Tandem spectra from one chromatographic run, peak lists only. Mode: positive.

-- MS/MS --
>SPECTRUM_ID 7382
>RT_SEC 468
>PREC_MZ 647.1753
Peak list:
<p m="86.099" h="3.5"/>
<p m="125.000" h="3.5"/>
<p m="184.080" h="100.0"/>
<p m="308.099" h="3.5"/>
<p m="389.063" h="3.5"/>
<p m="507.754" h="3.5"/>

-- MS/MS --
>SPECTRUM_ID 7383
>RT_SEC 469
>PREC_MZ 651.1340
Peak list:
<p m="184.080" h="7.7"/>
<p m="312.066" h="2.5"/>
<p m="344.037" h="4.9"/>
<p m="378.021" h="4.9"/>
<p m="435.043" h="2.5"/>
<p m="447.049" h="2.5"/>
<p m="522.091" h="8.6"/>
<p m="576.083" h="3.7"/>
<p m="633.130" h="7.5"/>
<p m="651.128" h="100.0"/>

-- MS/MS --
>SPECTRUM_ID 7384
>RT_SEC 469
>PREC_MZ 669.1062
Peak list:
<p m="184.076" h="25.3"/>
<p m="206.067" h="9.7"/>
<p m="320.969" h="9.7"/>
<p m="364.029" h="12.1"/>
<p m="395.999" h="25.3"/>
<p m="437.033" h="9.7"/>
<p m="540.043" h="14.1"/>
<p m="594.065" h="14.5"/>
<p m="651.121" h="20.6"/>
<p m="669.113" h="100.0"/>

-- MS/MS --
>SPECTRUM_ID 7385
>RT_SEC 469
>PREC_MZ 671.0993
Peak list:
<p m="322.964" h="6.4"/>
<p m="395.999" h="6.4"/>
<p m="397.990" h="22.4"/>
<p m="439.010" h="9.5"/>
<p m="542.168" h="12.7"/>
<p m="594.085" h="6.4"/>
<p m="596.060" h="15.9"/>
<p m="669.095" h="15.8"/>
<p m="669.375" h="9.5"/>
<p m="671.099" h="100.0"/>

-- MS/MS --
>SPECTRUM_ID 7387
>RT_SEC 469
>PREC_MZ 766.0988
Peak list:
<p m="136.074" h="5.2"/>
<p m="232.092" h="10.4"/>
<p m="508.026" h="37.6"/>
<p m="530.001" h="23.3"/>
<p m="604.043" h="100.0"/>
<p m="622.061" h="34.9"/>
<p m="626.031" h="21.8"/>
<p m="644.047" h="16.0"/>
<p m="668.103" h="10.4"/>
<p m="744.109" h="7.8"/>

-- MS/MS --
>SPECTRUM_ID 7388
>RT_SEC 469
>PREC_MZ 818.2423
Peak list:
<p m="70.069" h="3.5"/>
<p m="163.097" h="3.5"/>
<p m="184.078" h="17.5"/>
<p m="206.063" h="30.4"/>
<p m="254.124" h="3.5"/>
<p m="450.238" h="3.5"/>
<p m="571.488" h="3.5"/>
<p m="635.151" h="8.6"/>
<p m="765.922" h="3.5"/>
<p m="818.248" h="100.0"/>

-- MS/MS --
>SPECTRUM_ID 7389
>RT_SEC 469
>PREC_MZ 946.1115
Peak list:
<p m="70.067" h="27.3"/>
<p m="184.078" h="27.3"/>
<p m="206.063" h="27.3"/>
<p m="348.079" h="40.9"/>
<p m="428.054" h="27.3"/>
<p m="507.282" h="27.3"/>
<p m="524.078" h="27.3"/>
<p m="542.086" h="100.0"/>
<p m="622.071" h="27.3"/>
<p m="818.248" h="77.6"/>

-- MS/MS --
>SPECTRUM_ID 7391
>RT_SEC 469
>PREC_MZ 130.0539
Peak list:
<p m="41.042" h="33.3"/>
<p m="44.911" h="28.6"/>
<p m="49.984" h="28.6"/>
<p m="51.921" h="28.6"/>
<p m="52.999" h="28.6"/>
<p m="56.051" h="100.0"/>
<p m="57.068" h="33.3"/>
<p m="70.068" h="100.0"/>
<p m="84.048" h="66.7"/>
<p m="103.055" h="33.3"/>

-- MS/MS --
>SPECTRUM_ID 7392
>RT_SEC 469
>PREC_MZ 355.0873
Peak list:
<p m="59.004" h="33.3"/>
<p m="66.099" h="33.3"/>
<p m="76.051" h="33.3"/>
<p m="84.084" h="33.3"/>
<p m="92.093" h="33.3"/>
<p m="112.043" h="66.7"/>
<p m="116.058" h="33.3"/>
<p m="130.052" h="66.7"/>
<p m="131.052" h="100.0"/>
<p m="184.078" h="66.7"/>

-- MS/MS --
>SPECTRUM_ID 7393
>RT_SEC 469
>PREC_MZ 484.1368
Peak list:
<p m="130.055" h="31.5"/>
<p m="131.047" h="13.8"/>
<p m="177.038" h="48.4"/>
<p m="179.054" h="16.2"/>
<p m="209.015" h="25.6"/>
<p m="211.029" h="31.5"/>
<p m="231.051" h="66.3"/>
<p m="235.026" h="40.2"/>
<p m="355.086" h="100.0"/>
<p m="409.104" h="28.2"/>

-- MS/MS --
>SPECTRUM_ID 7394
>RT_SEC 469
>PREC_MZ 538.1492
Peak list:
<p m="70.068" h="7.4"/>
<p m="136.069" h="7.4"/>
<p m="177.040" h="11.1"/>
<p m="199.082" h="7.4"/>
<p m="211.025" h="11.1"/>
<p m="231.053" h="100.0"/>
<p m="235.033" h="14.8"/>
<p m="355.086" h="18.5"/>
<p m="409.102" h="30.1"/>
<p m="538.144" h="55.7"/>

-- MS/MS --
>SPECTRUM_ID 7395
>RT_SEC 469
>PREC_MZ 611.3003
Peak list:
<p m="73.051" h="7.3"/>
<p m="78.044" h="7.3"/>
<p m="86.102" h="7.3"/>
<p m="177.040" h="14.7"/>
<p m="184.080" h="100.0"/>
<p m="282.054" h="14.7"/>
<p m="355.070" h="22.0"/>
<p m="356.080" h="22.0"/>
<p m="409.096" h="14.7"/>
<p m="475.096" h="14.7"/>

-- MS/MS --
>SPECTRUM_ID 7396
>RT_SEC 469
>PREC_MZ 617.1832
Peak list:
<p m="233.050" h="14.0"/>
<p m="357.077" h="45.0"/>
<p m="358.090" h="39.4"/>
<p m="359.088" h="100.0"/>
<p m="413.099" h="19.3"/>
<p m="487.146" h="22.5"/>
<p m="488.136" h="43.8"/>
<p m="542.148" h="25.0"/>
<p m="599.176" h="24.3"/>
<p m="617.181" h="42.8"/>

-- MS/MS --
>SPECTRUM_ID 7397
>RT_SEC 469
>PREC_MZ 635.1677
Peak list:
<p m="233.008" h="0.6"/>
<p m="278.089" h="0.6"/>
<p m="296.096" h="1.1"/>
<p m="344.043" h="0.6"/>
<p m="362.053" h="2.8"/>
<p m="377.076" h="3.4"/>
<p m="488.108" h="0.8"/>
<p m="506.121" h="23.9"/>
<p m="617.149" h="4.0"/>
<p m="635.169" h="100.0"/>

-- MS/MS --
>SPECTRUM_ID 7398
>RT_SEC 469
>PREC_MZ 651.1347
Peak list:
<p m="312.058" h="2.2"/>
<p m="344.040" h="2.2"/>
<p m="346.050" h="3.7"/>
<p m="362.064" h="3.0"/>
<p m="378.021" h="3.0"/>
<p m="506.124" h="9.0"/>
<p m="522.101" h="9.2"/>
<p m="633.123" h="4.0"/>
<p m="635.161" h="34.9"/>
<p m="651.132" h="100.0"/>

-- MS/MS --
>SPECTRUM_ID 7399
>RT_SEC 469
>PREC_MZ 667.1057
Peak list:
<p m="231.053" h="9.4"/>
<p m="288.072" h="12.6"/>
<p m="360.002" h="15.7"/>
<p m="393.999" h="12.6"/>
<p m="435.035" h="12.6"/>
<p m="538.069" h="12.6"/>
<p m="592.073" h="12.6"/>
<p m="649.093" h="15.6"/>
<p m="651.143" h="34.4"/>
<p m="667.112" h="100.0"/>

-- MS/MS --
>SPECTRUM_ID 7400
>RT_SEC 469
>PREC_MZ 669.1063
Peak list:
<p m="184.085" h="6.2"/>
<p m="231.057" h="5.0"/>
<p m="320.974" h="5.0"/>
<p m="364.026" h="8.4"/>
<p m="395.996" h="18.7"/>
<p m="437.024" h="6.2"/>
<p m="540.053" h="10.4"/>
<p m="594.072" h="8.6"/>
<p m="651.082" h="8.8"/>
<p m="669.102" h="100.0"/>

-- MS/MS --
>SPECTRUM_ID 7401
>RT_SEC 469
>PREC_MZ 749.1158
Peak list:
<p m="120.055" h="2.3"/>
<p m="144.977" h="2.3"/>
<p m="150.067" h="2.3"/>
<p m="184.074" h="2.3"/>
<p m="396.004" h="4.5"/>
<p m="522.072" h="4.5"/>
<p m="540.066" h="4.5"/>
<p m="633.126" h="4.5"/>
<p m="651.135" h="100.0"/>
<p m="669.109" h="15.1"/>

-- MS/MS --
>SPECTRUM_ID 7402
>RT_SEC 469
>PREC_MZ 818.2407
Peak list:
<p m="70.064" h="3.5"/>
<p m="146.984" h="3.5"/>
<p m="160.018" h="1.7"/>
<p m="184.074" h="16.7"/>
<p m="206.063" h="53.4"/>
<p m="635.172" h="9.7"/>
<p m="651.150" h="5.2"/>
<p m="689.198" h="5.2"/>
<p m="800.246" h="3.5"/>
<p m="818.236" h="100.0"/>

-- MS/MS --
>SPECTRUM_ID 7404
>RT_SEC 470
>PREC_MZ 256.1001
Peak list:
<p m="89.063" h="50.0"/>
<p m="98.975" h="50.0"/>
<p m="107.067" h="100.0"/>
<p m="125.107" h="50.0"/>
<p m="127.907" h="50.0"/>
<p m="128.010" h="50.0"/>
<p m="135.056" h="100.0"/>
<p m="141.070" h="100.0"/>
<p m="153.074" h="50.0"/>
<p m="163.196" h="50.0"/>

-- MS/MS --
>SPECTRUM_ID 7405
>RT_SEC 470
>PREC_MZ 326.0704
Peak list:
<p m="59.049" h="26.8"/>
<p m="76.041" h="26.8"/>
<p m="84.046" h="100.0"/>
<p m="130.052" h="53.5"/>
<p m="162.026" h="26.8"/>
<p m="181.070" h="40.1"/>
<p m="183.017" h="26.8"/>
<p m="211.080" h="40.1"/>
<p m="257.090" h="53.5"/>
<p m="283.016" h="40.1"/>

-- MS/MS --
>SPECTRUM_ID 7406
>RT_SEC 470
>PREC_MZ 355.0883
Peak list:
<p m="46.985" h="50.0"/>
<p m="57.972" h="50.0"/>
<p m="73.988" h="50.0"/>
<p m="85.039" h="100.0"/>
<p m="112.034" h="50.0"/>
<p m="130.048" h="50.0"/>
<p m="131.052" h="50.0"/>
<p m="154.018" h="50.0"/>
<p m="177.040" h="100.0"/>
<p m="235.026" h="100.0"/>

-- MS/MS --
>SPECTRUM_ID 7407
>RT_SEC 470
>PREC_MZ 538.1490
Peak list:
<p m="155.082" h="9.1"/>
<p m="199.076" h="9.1"/>
<p m="231.051" h="100.0"/>
<p m="265.037" h="9.1"/>
<p m="281.073" h="9.1"/>
<p m="282.064" h="13.6"/>
<p m="283.054" h="9.1"/>
<p m="290.084" h="9.1"/>
<p m="409.102" h="24.5"/>
<p m="538.147" h="63.7"/>

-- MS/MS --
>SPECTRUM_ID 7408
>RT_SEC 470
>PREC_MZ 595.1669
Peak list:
<p m="129.108" h="9.8"/>
<p m="177.038" h="19.6"/>
<p m="181.070" h="9.8"/>
<p m="184.057" h="9.8"/>
<p m="231.049" h="19.6"/>
<p m="256.099" h="29.4"/>
<p m="288.074" h="49.1"/>
<p m="466.127" h="29.4"/>
<p m="538.150" h="19.6"/>
<p m="595.158" h="100.0"/>

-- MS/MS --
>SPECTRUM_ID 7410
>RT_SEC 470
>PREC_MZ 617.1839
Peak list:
<p m="231.053" h="8.5"/>
<p m="355.089" h="100.0"/>
<p m="359.085" h="6.7"/>
<p m="409.096" h="10.6"/>
<p m="466.124" h="3.9"/>
<p m="484.135" h="46.7"/>
<p m="538.144" h="12.9"/>
<p m="595.172" h="12.0"/>
<p m="613.183" h="27.8"/>
<p m="617.184" h="4.2"/>

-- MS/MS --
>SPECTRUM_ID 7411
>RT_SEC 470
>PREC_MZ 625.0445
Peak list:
<p m="129.103" h="100.0"/>
<p m="184.074" h="66.7"/>
<p m="204.086" h="66.7"/>
<p m="233.048" h="66.7"/>
<p m="355.089" h="66.7"/>
<p m="359.096" h="66.7"/>
<p m="488.139" h="66.7"/>
<p m="542.158" h="100.0"/>
<p m="617.188" h="100.0"/>
<p m="625.047" h="66.7"/>

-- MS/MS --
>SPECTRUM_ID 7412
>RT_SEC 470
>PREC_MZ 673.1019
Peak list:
<p m="107.050" h="6.7"/>
<p m="108.973" h="6.7"/>
<p m="129.105" h="6.7"/>
<p m="399.994" h="13.5"/>
<p m="542.321" h="13.5"/>
<p m="581.676" h="13.5"/>
<p m="625.044" h="13.5"/>
<p m="625.371" h="20.2"/>
<p m="635.169" h="13.5"/>
<p m="673.103" h="100.0"/>

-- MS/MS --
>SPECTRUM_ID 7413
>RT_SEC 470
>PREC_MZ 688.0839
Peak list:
<p m="126.055" h="11.3"/>
<p m="138.055" h="11.3"/>
<p m="150.059" h="16.9"/>
<p m="168.069" h="30.6"/>
<p m="204.090" h="11.3"/>
<p m="206.032" h="16.9"/>
<p m="248.038" h="11.3"/>
<p m="266.047" h="11.3"/>
<p m="284.057" h="100.0"/>
<p m="673.114" h="11.3"/>

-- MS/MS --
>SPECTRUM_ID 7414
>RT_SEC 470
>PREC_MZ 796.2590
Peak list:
<p m="184.080" h="100.0"/>
<p m="796.263" h="3.4"/>

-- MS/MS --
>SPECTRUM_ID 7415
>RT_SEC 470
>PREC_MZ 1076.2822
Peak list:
<p m="124.999" h="4.2"/>
<p m="126.032" h="4.2"/>
<p m="184.082" h="100.0"/>
<p m="269.098" h="8.3"/>
<p m="433.746" h="8.3"/>
<p m="605.758" h="8.3"/>
<p m="613.186" h="82.2"/>
<p m="614.168" h="8.3"/>
<p m="796.430" h="8.3"/>
<p m="1076.292" h="16.7"/>

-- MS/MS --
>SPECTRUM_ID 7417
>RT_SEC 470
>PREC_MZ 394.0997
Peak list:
<p m="49.041" h="10.6"/>
<p m="73.091" h="10.6"/>
<p m="86.042" h="10.6"/>
<p m="93.079" h="10.6"/>
<p m="97.055" h="31.8"/>
<p m="139.059" h="10.6"/>
<p m="139.817" h="10.6"/>
<p m="182.089" h="100.0"/>
<p m="314.122" h="21.2"/>
<p m="394.094" h="21.2"/>

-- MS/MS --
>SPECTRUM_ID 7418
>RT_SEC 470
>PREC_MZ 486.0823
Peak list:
<p m="84.048" h="20.1"/>
<p m="130.052" h="20.1"/>
<p m="136.069" h="30.2"/>
<p m="178.042" h="20.1"/>
<p m="180.020" h="20.1"/>
<p m="182.085" h="20.1"/>
<p m="213.022" h="30.2"/>
<p m="274.061" h="100.0"/>
<p m="357.085" h="40.3"/>
<p m="428.057" h="30.2"/>

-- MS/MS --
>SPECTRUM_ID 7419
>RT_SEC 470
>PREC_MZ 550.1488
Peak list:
<p m="104.110" h="32.3"/>
<p m="177.036" h="97.7"/>
<p m="184.087" h="24.2"/>
<p m="193.065" h="24.2"/>
<p m="231.053" h="32.3"/>
<p m="271.029" h="40.4"/>
<p m="306.084" h="32.3"/>
<p m="367.160" h="100.0"/>
<p m="421.101" h="85.0"/>
<p m="475.108" h="40.4"/>

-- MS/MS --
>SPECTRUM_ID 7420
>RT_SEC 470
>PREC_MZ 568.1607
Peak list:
<p m="177.040" h="100.0"/>
<p m="184.070" h="16.0"/>
<p m="231.051" h="40.1"/>
<p m="235.024" h="16.0"/>
<p m="243.046" h="32.1"/>
<p m="252.083" h="32.1"/>
<p m="306.089" h="63.0"/>
<p m="421.110" h="93.3"/>
<p m="475.102" h="40.1"/>
<p m="550.152" h="51.7"/>

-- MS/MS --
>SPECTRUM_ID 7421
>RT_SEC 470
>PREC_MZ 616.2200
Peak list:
<p m="231.049" h="17.2"/>
<p m="356.090" h="21.6"/>
<p m="357.085" h="98.6"/>
<p m="358.085" h="100.0"/>
<p m="411.105" h="13.7"/>
<p m="412.100" h="27.6"/>
<p m="486.132" h="30.1"/>
<p m="487.139" h="85.6"/>
<p m="541.151" h="38.6"/>
<p m="598.172" h="36.7"/>

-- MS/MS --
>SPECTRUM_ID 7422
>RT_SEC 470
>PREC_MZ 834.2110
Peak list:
<p m="104.107" h="11.5"/>
<p m="184.076" h="17.2"/>
<p m="222.028" h="22.9"/>
<p m="355.078" h="17.2"/>
<p m="357.083" h="28.7"/>
<p m="358.095" h="28.7"/>
<p m="487.149" h="28.7"/>
<p m="541.147" h="17.2"/>
<p m="616.172" h="28.7"/>
<p m="834.208" h="100.0"/>

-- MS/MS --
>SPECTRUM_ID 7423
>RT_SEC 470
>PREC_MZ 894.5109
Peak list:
<p m="84.891" h="66.6"/>
<p m="171.092" h="33.3"/>
<p m="184.082" h="33.3"/>
<p m="204.090" h="66.6"/>
<p m="221.095" h="33.3"/>
<p m="222.042" h="100.0"/>
<p m="613.179" h="66.6"/>
<p m="779.898" h="66.6"/>
<p m="834.212" h="100.0"/>
<p m="834.476" h="66.6"/>

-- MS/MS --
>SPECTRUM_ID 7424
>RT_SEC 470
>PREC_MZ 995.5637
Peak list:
<p m="184.076" h="14.1"/>
<p m="316.126" h="14.1"/>
<p m="559.334" h="14.1"/>
<p m="573.243" h="14.1"/>
<p m="574.253" h="14.1"/>
<p m="842.505" h="14.1"/>
<p m="894.503" h="21.1"/>
<p m="894.948" h="14.1"/>
<p m="989.872" h="28.1"/>
<p m="995.562" h="100.0"/>

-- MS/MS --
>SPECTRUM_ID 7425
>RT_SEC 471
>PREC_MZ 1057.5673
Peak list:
<p m="705.867" h="6.0"/>
<p m="755.901" h="8.0"/>
<p m="995.575" h="6.0"/>
<p m="1054.015" h="10.0"/>
<p m="1054.239" h="14.1"/>
<p m="1054.444" h="8.0"/>
<p m="1055.193" h="8.0"/>
<p m="1055.439" h="21.0"/>
<p m="1055.571" h="8.0"/>
<p m="1057.568" h="100.0"/>

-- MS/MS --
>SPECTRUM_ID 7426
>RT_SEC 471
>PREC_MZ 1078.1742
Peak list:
<p m="613.183" h="20.1"/>
<p m="614.203" h="20.1"/>
<p m="615.175" h="26.8"/>
<p m="1054.038" h="26.8"/>
<p m="1057.458" h="20.1"/>
<p m="1057.563" h="20.1"/>
<p m="1057.691" h="26.8"/>
<p m="1057.828" h="33.4"/>
<p m="1057.947" h="100.0"/>
<p m="1078.160" h="48.1"/>

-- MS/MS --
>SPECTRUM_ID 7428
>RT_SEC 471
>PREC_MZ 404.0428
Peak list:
<p m="95.023" h="9.5"/>
<p m="97.031" h="4.8"/>
<p m="112.055" h="100.0"/>
<p m="133.871" h="4.8"/>
<p m="184.087" h="9.5"/>
<p m="198.128" h="4.8"/>
<p m="313.684" h="4.8"/>
<p m="314.200" h="4.8"/>
<p m="358.915" h="4.8"/>
<p m="385.992" h="9.5"/>

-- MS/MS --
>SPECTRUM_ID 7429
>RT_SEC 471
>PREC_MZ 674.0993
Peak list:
<p m="75.025" h="17.4"/>
<p m="87.876" h="17.4"/>
<p m="112.051" h="52.3"/>
<p m="123.055" h="34.9"/>
<p m="127.991" h="17.4"/>
<p m="130.940" h="17.4"/>
<p m="323.007" h="52.3"/>
<p m="369.025" h="52.3"/>
<p m="639.113" h="34.9"/>
<p m="674.096" h="100.0"/>

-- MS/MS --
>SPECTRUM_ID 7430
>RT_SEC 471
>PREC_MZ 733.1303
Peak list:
<p m="60.047" h="10.5"/>
<p m="163.829" h="10.5"/>
<p m="184.082" h="20.9"/>
<p m="260.146" h="10.5"/>
<p m="294.047" h="10.5"/>
<p m="305.991" h="10.5"/>
<p m="323.007" h="10.5"/>
<p m="544.094" h="20.9"/>
<p m="635.158" h="100.0"/>
<p m="674.103" h="20.9"/>

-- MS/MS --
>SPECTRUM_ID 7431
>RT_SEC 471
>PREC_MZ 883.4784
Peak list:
<p m="156.078" h="9.0"/>
<p m="184.078" h="18.1"/>
<p m="205.013" h="9.0"/>
<p m="215.140" h="9.0"/>
<p m="256.140" h="9.0"/>
<p m="263.096" h="9.0"/>
<p m="264.196" h="9.0"/>
<p m="293.108" h="9.0"/>
<p m="734.898" h="18.1"/>
<p m="883.474" h="100.0"/>

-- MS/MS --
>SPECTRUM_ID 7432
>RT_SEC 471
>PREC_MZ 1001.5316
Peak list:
<p m="72.083" h="40.0"/>
<p m="184.070" h="40.0"/>
<p m="203.106" h="40.0"/>
<p m="367.154" h="80.0"/>
<p m="371.251" h="40.0"/>
<p m="389.143" h="80.0"/>
<p m="559.321" h="40.0"/>
<p m="574.236" h="40.0"/>
<p m="883.817" h="60.0"/>
<p m="995.841" h="100.0"/>

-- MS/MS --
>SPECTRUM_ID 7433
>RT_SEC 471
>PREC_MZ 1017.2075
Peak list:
<p m="64.891" h="10.9"/>
<p m="73.084" h="10.9"/>
<p m="204.094" h="10.9"/>
<p m="260.030" h="10.9"/>
<p m="484.160" h="10.9"/>
<p m="613.190" h="100.0"/>
<p m="670.164" h="10.9"/>
<p m="688.958" h="10.9"/>
<p m="1001.326" h="10.9"/>
<p m="1001.735" h="10.9"/>

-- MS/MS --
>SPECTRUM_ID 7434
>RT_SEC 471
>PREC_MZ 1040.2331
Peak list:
<p m="297.154" h="6.3"/>
<p m="355.078" h="6.3"/>
<p m="454.536" h="6.3"/>
<p m="484.148" h="9.5"/>
<p m="595.158" h="6.3"/>
<p m="613.179" h="100.0"/>
<p m="614.185" h="9.5"/>
<p m="742.212" h="6.3"/>
<p m="969.107" h="6.3"/>
<p m="1004.334" h="6.3"/>

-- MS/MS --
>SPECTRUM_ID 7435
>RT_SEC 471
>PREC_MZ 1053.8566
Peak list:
<p m="373.200" h="31.8"/>
<p m="613.179" h="48.9"/>
<p m="633.374" h="46.6"/>
<p m="746.480" h="64.4"/>
<p m="747.467" h="58.3"/>
<p m="1011.862" h="60.2"/>
<p m="1025.619" h="31.8"/>
<p m="1025.849" h="100.0"/>
<p m="1026.106" h="91.3"/>
<p m="1026.380" h="39.8"/>

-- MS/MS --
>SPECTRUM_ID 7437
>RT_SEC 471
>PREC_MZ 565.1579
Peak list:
<p m="104.111" h="18.5"/>
<p m="145.035" h="18.5"/>
<p m="177.046" h="18.5"/>
<p m="258.078" h="37.0"/>
<p m="260.082" h="37.0"/>
<p m="286.046" h="37.0"/>
<p m="306.080" h="37.0"/>
<p m="333.089" h="37.0"/>
<p m="436.108" h="92.5"/>
<p m="490.122" h="100.0"/>

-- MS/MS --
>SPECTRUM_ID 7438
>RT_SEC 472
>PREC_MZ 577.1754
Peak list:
<p m="49.035" h="8.3"/>
<p m="104.107" h="8.3"/>
<p m="127.009" h="8.3"/>
<p m="130.085" h="8.3"/>
<p m="184.082" h="100.0"/>
<p m="244.180" h="16.6"/>
<p m="371.749" h="16.6"/>
<p m="490.135" h="16.6"/>
<p m="500.273" h="16.6"/>
<p m="558.328" h="16.6"/>

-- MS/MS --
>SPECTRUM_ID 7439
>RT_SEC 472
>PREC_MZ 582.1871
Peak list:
<p m="184.084" h="40.0"/>
<p m="231.051" h="40.0"/>
<p m="355.102" h="40.0"/>
<p m="453.147" h="40.0"/>
<p m="484.139" h="40.0"/>
<p m="493.791" h="40.0"/>
<p m="507.149" h="40.0"/>
<p m="565.163" h="60.0"/>
<p m="577.673" h="100.0"/>
<p m="582.188" h="80.0"/>

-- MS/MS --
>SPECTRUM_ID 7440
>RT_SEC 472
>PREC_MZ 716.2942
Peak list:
<p m="65.003" h="2.9"/>
<p m="135.068" h="2.9"/>
<p m="146.180" h="2.9"/>
<p m="152.073" h="2.9"/>
<p m="158.178" h="2.9"/>
<p m="180.094" h="100.0"/>
<p m="187.130" h="2.9"/>
<p m="219.037" h="2.9"/>
<p m="337.069" h="2.9"/>
<p m="355.083" h="2.9"/>

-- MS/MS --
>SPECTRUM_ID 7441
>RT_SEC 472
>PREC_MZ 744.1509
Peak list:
<p m="136.066" h="20.5"/>
<p m="180.094" h="2.7"/>
<p m="232.095" h="8.3"/>
<p m="410.046" h="5.8"/>
<p m="490.016" h="5.4"/>
<p m="506.074" h="2.7"/>
<p m="508.027" h="45.9"/>
<p m="524.078" h="2.7"/>
<p m="604.047" h="100.0"/>
<p m="622.058" h="20.5"/>

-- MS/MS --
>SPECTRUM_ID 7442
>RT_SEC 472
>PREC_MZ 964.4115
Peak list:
<p m="146.051" h="3.6"/>
<p m="168.072" h="3.6"/>
<p m="232.093" h="10.7"/>
<p m="342.142" h="7.1"/>
<p m="490.019" h="7.1"/>
<p m="508.023" h="30.6"/>
<p m="528.204" h="7.1"/>
<p m="604.041" h="100.0"/>
<p m="622.061" h="10.7"/>
<p m="744.106" h="7.1"/>

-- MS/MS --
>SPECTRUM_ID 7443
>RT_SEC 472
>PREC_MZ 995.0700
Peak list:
<p m="171.188" h="4.4"/>
<p m="174.048" h="4.4"/>
<p m="177.199" h="4.4"/>
<p m="184.080" h="13.1"/>
<p m="188.031" h="4.4"/>
<p m="215.974" h="4.4"/>
<p m="613.180" h="8.8"/>
<p m="688.346" h="8.8"/>
<p m="772.339" h="8.8"/>
<p m="995.079" h="100.0"/>

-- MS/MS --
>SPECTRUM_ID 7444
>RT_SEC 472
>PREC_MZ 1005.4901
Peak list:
<p m="252.159" h="100.0"/>
<p m="300.210" h="100.0"/>
<p m="326.367" h="100.0"/>
<p m="597.805" h="100.0"/>
<p m="822.801" h="100.0"/>
<p m="889.043" h="100.0"/>
<p m="995.061" h="100.0"/>
<p m="995.243" h="100.0"/>
<p m="995.350" h="100.0"/>
<p m="995.558" h="100.0"/>

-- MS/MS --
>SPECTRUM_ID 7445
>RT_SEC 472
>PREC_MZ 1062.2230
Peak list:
<p m="184.082" h="20.1"/>
<p m="256.928" h="6.7"/>
<p m="286.155" h="6.7"/>
<p m="613.166" h="13.4"/>
<p m="635.162" h="54.4"/>
<p m="992.111" h="13.4"/>
<p m="993.821" h="13.4"/>
<p m="1005.489" h="13.4"/>
<p m="1053.829" h="13.4"/>
<p m="1062.221" h="100.0"/>

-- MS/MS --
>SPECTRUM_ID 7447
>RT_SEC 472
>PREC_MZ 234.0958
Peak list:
<p m="56.053" h="9.9"/>
<p m="78.035" h="5.0"/>
<p m="80.050" h="7.3"/>
<p m="83.039" h="4.7"/>
<p m="84.047" h="10.8"/>
<p m="106.031" h="5.5"/>
<p m="111.050" h="3.1"/>
<p m="123.061" h="100.0"/>
<p m="155.079" h="3.9"/>
<p m="173.091" h="3.9"/>

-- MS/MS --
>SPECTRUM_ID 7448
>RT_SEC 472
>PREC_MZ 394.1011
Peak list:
<p m="86.038" h="5.0"/>
<p m="97.054" h="32.3"/>
<p m="123.058" h="7.6"/>
<p m="182.083" h="100.0"/>
<p m="298.054" h="3.0"/>
<p m="309.072" h="3.0"/>
<p m="394.097" h="10.5"/>

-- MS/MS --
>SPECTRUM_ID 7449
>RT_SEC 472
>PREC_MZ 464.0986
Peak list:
<p m="136.066" h="3.8"/>
<p m="182.083" h="6.7"/>
<p m="192.056" h="2.3"/>
<p m="206.077" h="3.0"/>
<p m="234.077" h="3.8"/>
<p m="252.083" h="100.0"/>

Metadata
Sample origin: Homo sapiens
MS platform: ABI Sciex 6600 TripleTOF
Study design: Untargeted metabolomics of MCF-7 breast cancer cells comparing control cells with YEATS4 knockdown cells. The study tests how this histone crotonylation reader affects fatty acid metabolism. Pooled QC samples were also run.
This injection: material: breast cancer cells; strain: MCF-7; genotype: YEATS7 knockdown; sample source: MCF-7 cell; chromatography: Reversed phase; ACQUITY UPLC BEH Amide (100 x 2.1mm,1.7um)
Study: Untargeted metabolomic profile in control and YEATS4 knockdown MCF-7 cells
